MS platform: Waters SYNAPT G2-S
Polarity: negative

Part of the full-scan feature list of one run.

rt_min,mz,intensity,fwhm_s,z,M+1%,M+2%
2.87,345.155,8.6e3,4,-,-,-
2.87,549.162,6.7e3,4,1,26,-
2.88,401.182,1.7e4,6,1,18,-
2.88,297.098,8.2e3,4,-,-,-
2.90,242.140,3.8e4,4,1,11,-
2.90,172.098,3.0e4,6,-,-,-
2.90,303.181,2.4e4,4,-,-,-
2.90,403.197,2.4e4,4,1,18,-
2.92,184.098,9.1e5,5,1,7,1
2.92,140.108,1.6e4,5,-,-,-
2.92,391.185,9.9e3,7,-,-,-
2.92,431.212,5.0e3,4,-,-,-
2.94,445.078,1.8e5,5,1,17,3
2.94,891.164,6.8e4,5,1,37,-
2.94,269.045,6.3e4,5,1,13,-
2.94,175.024,1.3e4,5,-,-,-
2.94,658.088,1.2e4,5,1,30,-
2.94,194.082,7.9e3,4,-,-,-
2.94,616.204,7.6e3,4,-,-,-
2.94,113.024,5.2e3,5,-,-,-
2.96,253.050,2.4e4,4,-,-,-
2.96,475.088,9.4e3,5,1,27,-
2.96,147.045,9.1e3,5,-,-,-
2.98,240.124,9.9e3,4,1,13,-
2.98,361.150,8.1e3,5,-,-,-
2.98,171.102,5.9e3,6,-,-,-
2.98,228.124,5.0e3,3,-,-,-
3.00,217.108,5.1e4,4,1,10,-
3.00,345.155,1.5e4,4,1,16,-
3.02,245.093,5.0e3,4,-,-,-
3.03,164.035,5.2e3,4,-,-,-
3.05,595.167,1.6e4,4,1,31,-
3.07,447.093,1.6e5,4,1,17,1
3.07,349.150,1.1e5,4,1,13,2
3.07,271.061,2.6e4,4,1,15,-
3.07,219.124,2.2e4,4,1,11,-
3.07,175.024,8.3e3,5,-,-,-
3.07,228.124,6.9e3,4,1,14,-
3.07,320.117,6.1e3,6,1,16,4
3.07,642.180,5.2e3,3,-,-,-
3.07,371.132,4.8e3,5,1,22,-
3.08,172.097,3.1e5,4,1,7,1
3.08,367.185,1.5e4,4,1,23,-
3.08,361.150,9.0e3,4,-,-,-
3.08,128.107,8.6e3,4,-,-,-
3.08,199.097,6.1e3,4,-,-,-
3.08,433.114,4.7e3,5,1,23,-
3.10,222.077,8.0e3,11,1,12,-
3.15,201.113,1.1e4,5,1,6,-
3.15,183.102,5.5e3,5,-,-,-
3.16,591.172,7.1e3,5,1,31,-
3.16,278.106,6.8e3,5,-,-,-
3.18,175.097,1.4e4,4,-,-,-
3.20,361.150,2.0e4,4,1,14,-
3.20,347.134,1.4e4,4,1,22,-
3.20,244.119,1.2e4,4,-,-,-
3.22,281.114,9.2e4,4,1,11,1
3.22,204.066,4.7e4,4,1,9,-
3.22,237.124,9.4e3,4,-,-,-
3.22,303.096,5.6e3,6,-,-,-
3.23,242.139,1.5e4,5,1,12,-
3.25,383.171,3.4e4,4,1,18,-
3.25,477.177,3.0e4,4,1,26,-
3.25,345.119,9.3e3,4,-,-,-
3.27,303.108,1.1e4,4,-,-,-
3.27,385.186,1.1e4,5,-,-,-
3.27,443.062,5.6e3,6,1,20,-
3.28,445.077,1.0e4,6,1,23,-
3.33,265.119,4.8e4,5,1,11,2
3.33,322.096,5.2e3,4,-,-,-
3.35,477.177,1.0e5,5,1,21,4
3.35,361.150,2.2e4,5,1,20,-
3.35,121.029,2.1e4,6,1,8,-
3.35,237.040,7.0e3,3,-,-,-
3.38,206.082,3.0e5,5,1,9,1
3.38,385.187,1.1e5,4,1,16,-
3.38,295.082,2.9e4,4,1,14,-
3.38,435.154,1.1e4,4,-,-,-
3.38,162.092,8.6e3,5,-,-,-
3.38,113.024,6.1e3,4,-,-,-
3.40,399.166,7.4e3,5,1,18,-
3.40,433.207,7.0e3,5,1,24,-
3.42,347.171,5.3e3,5,-,-,-
3.42,405.212,4.9e3,5,1,25,-
3.47,325.140,5.1e4,5,1,15,2
3.47,266.139,1.1e4,5,-,-,-
3.48,387.202,3.6e5,5,1,16,2
3.48,775.412,4.3e4,5,1,35,9
3.48,449.109,9.2e3,5,1,23,5
3.48,797.394,7.4e3,5,1,45,11
3.48,606.260,6.1e3,5,1,28,8
3.51,363.166,7.6e3,6,1,19,3
3.51,201.113,7.3e3,6,1,10,-
3.53,277.129,8.4e3,6,-,-,-
3.55,447.094,1.8e4,5,1,18,-
3.58,385.187,5.8e3,4,1,21,-
3.60,325.093,1.7e4,4,1,14,-
3.60,593.189,8.2e3,5,1,32,-
3.62,144.045,4.2e4,4,1,7,-
3.62,306.138,1.1e4,4,1,15,-
